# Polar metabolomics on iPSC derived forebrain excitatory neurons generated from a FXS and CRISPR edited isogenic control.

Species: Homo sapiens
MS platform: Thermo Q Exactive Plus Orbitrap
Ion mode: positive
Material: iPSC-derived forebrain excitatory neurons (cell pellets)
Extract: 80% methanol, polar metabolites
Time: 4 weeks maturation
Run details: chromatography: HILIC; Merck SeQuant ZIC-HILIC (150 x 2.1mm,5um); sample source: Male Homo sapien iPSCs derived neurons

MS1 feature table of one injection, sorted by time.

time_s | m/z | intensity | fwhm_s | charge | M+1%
392 | 212.104 | 1.1e5 | 20 | - | -
392 | 189.123 | 9.8e4 | 46 | - | -
392 | 96.045 | 8.0e4 | 56 | - | -
392 | 170.065 | 7.7e4 | 49 | - | -
392 | 137.071 | 7.2e4 | 45 | - | -
392 | 159.076 | 6.5e4 | 48 | - | -
392 | 191.093 | 6.0e4 | 55 | - | -
392 | 181.097 | 5.0e4 | 45 | - | -
392 | 288.203 | 4.4e4 | 13 | - | -
392 | 168.066 | 4.4e4 | 31 | - | -
392 | 142.134 | 4.2e4 | 42 | - | -
392 | 194.092 | 4.2e4 | 26 | - | -
392 | 232.118 | 3.8e4 | 13 | - | -
392 | 206.067 | 3.7e4 | 20 | - | -
392 | 187.144 | 3.3e4 | 7 | - | -
392 | 164.107 | 3.2e4 | 33 | - | -
394 | 118.100 | 1.6e5 | 9 | - | -
394 | 214.099 | 1.4e5 | 43 | - | -
394 | 212.106 | 1.4e5 | 17 | - | -
394 | 301.111 | 1.2e5 | 13 | - | -
394 | 212.128 | 9.2e4 | 17 | - | -
394 | 118.072 | 7.6e4 | 20 | - | -
394 | 500.296 | 7.6e4 | 13 | - | -
394 | 341.103 | 6.9e4 | 7 | - | -
394 | 288.191 | 6.2e4 | 41 | - | -
394 | 244.079 | 5.8e4 | 17 | - | -
394 | 223.075 | 5.6e4 | 17 | - | -
394 | 196.080 | 5.2e4 | 12 | - | -
394 | 423.182 | 4.9e4 | 14 | - | -
394 | 158.093 | 4.3e4 | 23 | - | -
395 | 238.086 | 1.9e5 | 16 | - | -
395 | 121.032 | 1.6e5 | 14 | - | -
395 | 396.195 | 8.7e4 | 10 | - | -
395 | 373.137 | 8.3e4 | 14 | - | -
395 | 198.124 | 8.1e4 | 22 | - | -
395 | 261.144 | 7.9e4 | 16 | - | -
395 | 193.095 | 7.8e4 | 20 | - | -
395 | 760.583 | 5.9e4 | 14 | - | -
395 | 256.059 | 5.6e4 | 22 | - | -
395 | 225.123 | 3.3e4 | 14 | - | -
397 | 222.116 | 2.5e5 | 14 | - | -
397 | 314.138 | 2.1e5 | 12 | - | -
397 | 222.108 | 2.0e5 | 14 | - | -
397 | 336.120 | 1.7e5 | 10 | - | -
397 | 320.143 | 1.6e5 | 13 | - | -
397 | 212.087 | 1.2e5 | 16 | - | -
397 | 291.085 | 1.2e5 | 13 | - | -
397 | 374.213 | 1.2e5 | 10 | - | -
397 | 734.569 | 1.0e5 | 16 | 1 | 47
397 | 434.155 | 9.0e4 | 10 | - | -
397 | 160.108 | 6.1e4 | 13 | - | -
397 | 226.107 | 5.5e4 | 10 | - | -
397 | 167.090 | 3.9e4 | 20 | - | -
398 | 298.161 | 1.8e5 | 13 | - | -
398 | 356.217 | 1.7e5 | 13 | - | -
398 | 313.066 | 1.1e5 | 10 | - | -
398 | 169.134 | 9.9e4 | 17 | - | -
398 | 418.177 | 9.7e4 | 12 | - | -
398 | 313.175 | 9.2e4 | 19 | - | -
398 | 285.148 | 5.5e4 | 9 | - | -
398 | 353.207 | 5.5e4 | 36 | - | -
398 | 133.101 | 4.3e4 | 7 | - | -
400 | 118.090 | 3.2e5 | 16 | - | -
400 | 119.084 | 3.0e5 | 13 | - | -
400 | 365.207 | 9.4e4 | 54 | - | -
400 | 190.071 | 8.8e4 | 13 | - | -
400 | 271.128 | 8.7e4 | 14 | - | -
400 | 128.107 | 8.5e4 | 9 | - | -
400 | 172.133 | 8.2e4 | 10 | - | -
400 | 138.103 | 8.1e4 | 55 | - | -
400 | 118.065 | 7.3e4 | 10 | - | -
400 | 280.121 | 7.2e4 | 12 | - | -
400 | 106.053 | 6.1e4 | 9 | - | -
400 | 351.143 | 6.0e4 | 14 | - | -
400 | 212.081 | 5.1e4 | 23 | - | -
400 | 166.134 | 4.3e4 | 7 | - | -
400 | 221.092 | 4.2e4 | 17 | - | -
401 | 188.092 | 2.9e5 | 12 | - | -
401 | 118.128 | 9.8e4 | 13 | - | -
401 | 217.118 | 9.6e4 | 19 | - | -
401 | 154.134 | 8.5e4 | 22 | - | -
401 | 116.118 | 6.0e4 | 7 | - | -
401 | 268.104 | 5.7e4 | 44 | - | -
401 | 220.119 | 4.1e4 | 9 | - | -
401 | 182.190 | 3.5e4 | 25 | - | -
402 | 312.123 | 8.6e4 | 6 | - | -
402 | 227.103 | 5.6e4 | 9 | - | -
402 | 252.144 | 5.2e4 | 38 | - | -
404 | 194.102 | 1.2e5 | 12 | - | -
404 | 94.066 | 9.2e4 | 19 | - | -
404 | 296.145 | 6.6e4 | 6 | - | -
404 | 392.164 | 6.6e4 | 7 | - | -
404 | 119.086 | 6.4e4 | 10 | - | -
404 | 200.027 | 6.2e4 | 7 | - | -
405 | 105.045 | 9.8e4 | 135 | - | -
405 | 370.182 | 8.3e4 | 6 | - | -
407 | 136.021 | 1.7e5 | 19 | - | -
410 | 98.060 | 3.6e5 | 20 | - | -
410 | 406.126 | 2.6e5 | 16 | - | -
410 | 79.042 | 2.5e5 | 27 | - | -
